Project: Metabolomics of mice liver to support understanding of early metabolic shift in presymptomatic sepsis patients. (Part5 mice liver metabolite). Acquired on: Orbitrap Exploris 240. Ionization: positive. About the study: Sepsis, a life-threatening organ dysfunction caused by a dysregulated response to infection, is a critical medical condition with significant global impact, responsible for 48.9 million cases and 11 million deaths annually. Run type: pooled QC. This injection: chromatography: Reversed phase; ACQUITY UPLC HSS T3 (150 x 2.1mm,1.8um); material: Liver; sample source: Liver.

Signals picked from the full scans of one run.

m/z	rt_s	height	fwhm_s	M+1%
560.320	432	3.2e5	3	146
921.502	432	3.1e5	3	-
707.382	432	2.4e5	4	-
863.479	432	1.6e5	4	-
686.791	433	1.2e6	3	-
858.236	433	1.1e6	3	-
857.986	433	1.1e6	3	69
686.591	433	1.1e6	4	-
686.992	433	9.0e5	3	-
857.736	433	5.2e5	3	-
858.739	433	4.7e5	3	-
756.628	433	4.4e5	6	-
687.193	433	4.2e5	3	-
273.167	433	3.8e5	5	-
808.945	433	3.7e5	5	124
572.326	433	3.6e5	3	94
117.091	433	2.4e5	7	-
683.369	433	1.7e5	3	-
693.957	433	1.5e5	5	-
547.312	434	4.7e5	3	-
817.134	434	4.0e5	3	143
809.111	434	3.2e5	4	90
759.702	434	2.9e5	3	-
211.133	434	2.6e5	9	-
759.953	434	2.4e5	3	-
207.159	434	2.1e5	5	-
197.117	434	2.0e5	3	-
839.817	434	7.4e5	3	-
839.650	434	4.8e5	3	-
673.368	434	4.8e5	3	116
709.553	434	4.7e5	3	-
167.107	434	4.2e5	9	-
720.131	434	3.9e5	3	-
648.986	434	3.3e5	3	-
825.467	434	3.0e5	4	-
746.567	434	2.9e5	3	-
127.112	434	2.3e5	3	-
207.099	434	1.8e5	3	-
925.520	434	1.7e5	3	-
87.080	434	1.5e5	7	-
709.697	435	1.4e6	3	-
710.127	435	1.3e6	3	-
327.170	435	1.3e6	3	-
155.047	435	1.2e6	3	-
199.094	435	1.1e6	3	-
103.039	435	1.1e6	3	-
177.112	435	1.1e6	3	-
710.270	435	7.5e5	3	47
828.647	435	6.5e5	3	-
827.645	435	6.3e5	3	-
649.111	435	5.5e5	3	-
712.271	435	5.1e5	3	-
121.049	435	5.1e5	3	-
649.236	435	4.9e5	3	-
741.841	435	4.5e5	5	-
127.015	435	4.4e5	3	-
818.475	435	4.1e5	3	-
720.274	435	3.6e5	3	-
101.060	435	3.5e5	7	-
741.698	435	3.5e5	3	-
870.991	435	3.4e5	3	-
741.552	435	3.4e5	3	-
812.027	435	3.2e5	4	-
746.852	435	3.1e5	3	-
812.169	435	3.0e5	4	-
840.323	435	2.5e5	3	-
710.525	435	1.7e5	3	-
830.146	436	1.2e6	3	126
711.986	436	1.1e6	3	-
711.842	436	1.0e6	3	-
711.698	436	9.4e5	3	-
689.394	436	7.4e5	3	-
689.594	436	6.5e5	3	-
712.128	436	6.3e5	3	-
861.490	436	6.3e5	4	72
829.979	436	6.0e5	3	63
392.255	436	4.4e5	7	-
90.977	436	1.9e5	26	-
701.694	436	1.9e5	3	-
181.122	436	1.7e5	3	-
88.021	436	9.3e5	3	-
179.107	436	9.0e5	5	-
163.060	436	7.7e5	4	-
181.071	436	7.0e5	3	-
179.961	436	5.8e5	3	-
189.037	436	5.0e5	3	-
689.795	436	4.5e5	3	-
689.194	436	4.4e5	3	-
861.241	436	4.2e5	3	160
193.122	436	2.3e5	3	-
151.112	437	7.1e5	4	-
843.984	437	4.4e5	3	-
675.389	437	4.2e5	3	-
223.130	437	4.1e5	3	-
202.144	437	4.0e5	3	-
183.102	437	3.9e5	5	-
133.101	437	3.7e5	3	-
685.228	437	3.6e5	3	-
265.035	438	7.5e5	3	-
684.942	438	6.6e5	3	-
203.128	438	5.4e5	3	-
685.088	438	5.2e5	3	-
171.102	438	4.9e5	3	-
123.117	438	3.3e5	6	-
111.092	438	1.8e5	35	-
799.098	438	4.6e5	3	-
776.253	438	3.5e5	4	-
842.654	438	2.5e5	5	-
776.199	439	4.3e5	3	-
195.138	439	3.6e5	4	-
101.096	440	1.3e6	3	-
781.127	440	1.1e6	3	137
155.107	440	8.8e5	4	-
195.099	440	6.1e5	3	-
185.115	440	5.8e5	3	-
828.560	440	3.8e5	4	-
109.101	440	3.8e5	14	-
173.117	440	3.6e5	3	-
802.106	440	4.8e5	5	-
358.270	440	4.0e5	3	-
783.433	442	6.8e5	4	-
89.071	443	1.3e6	3	-
775.176	443	7.1e5	3	-
177.127	443	5.4e5	3	-
183.138	444	1.1e6	3	-
225.043	444	1.2e6	4	-
885.053	444	1.0e6	3	-
95.085	444	9.4e5	3	-
774.422	444	6.7e5	3	-
774.673	445	1.3e6	3	-
289.212	445	1.2e6	3	-
770.714	445	1.0e6	3	-
885.483	445	9.5e5	3	-
804.944	446	9.0e5	5	-
804.816	446	8.0e5	3	-
766.989	446	8.1e5	3	-
839.475	448	8.9e5	4	-
783.510	448	7.8e5	5	-
746.717	448	1.4e6	3	-
309.227	448	1.3e6	5	-
723.569	448	1.2e6	3	-
203.086	448	7.6e5	10	-
870.496	448	6.1e5	5	-
826.609	449	1.3e6	4	-
798.352	449	1.0e6	3	-
840.257	449	6.9e5	5	-
703.636	450	1.1e6	2	-
155.107	452	6.8e5	14	-
293.196	452	4.0e5	3	-
212.164	454	1.1e6	3	-
158.027	454	1.1e6	3	-
236.072	454	9.6e5	3	-
392.234	455	8.6e5	3	-
197.151	455	7.5e5	2	-
109.065	455	5.9e5	2	-
225.043	455	4.9e5	9	-
83.085	455	4.2e5	3	-
268.188	456	8.8e5	3	-
236.162	456	6.1e5	3	-
227.127	456	3.1e5	9	-
179.143	456	2.3e5	7	-
772.472	456	4.0e5	3	-
216.196	457	7.4e5	3	-
207.138	457	6.1e5	3	-
225.110	457	6.0e5	3	-
238.179	457	4.7e5	5	-
217.143	457	3.7e5	5	-
790.167	457	2.9e5	6	-
183.102	457	2.2e5	11	-
75.044	457	2.0e5	5	-
203.128	458	1.3e6	3	-
213.149	458	2.5e5	6	-
161.096	458	2.0e5	4	-
505.317	458	9.2e5	3	-
483.304	458	8.1e5	3	-
226.951	458	1.7e5	7	-
381.254	459	1.3e6	3	-
527.330	459	8.6e5	3	-
205.143	460	1.3e6	3	-
223.133	460	1.2e6	3	-
683.212	460	1.2e6	3	-
819.652	460	9.7e5	3	-
205.122	460	6.9e5	3	-
169.122	460	2.7e5	13	-
159.982	460	2.0e5	5	-
88.968	460	1.9e5	7	-
257.222	460	1.2e6	3	-
337.116	460	8.5e5	3	-
315.134	460	6.7e5	3	-
241.141	460	5.5e5	3	-
186.149	460	5.1e5	4	-
187.133	460	4.3e5	3	-
311.183	460	2.3e5	3	-
144.138	461	6.5e5	3	-
384.296	461	5.5e5	5	-
163.075	462	8.5e5	3	-
367.269	462	4.3e5	5	-
151.112	462	2.1e5	4	-
201.149	462	3.0e5	7	-
123.117	462	2.1e5	11	-
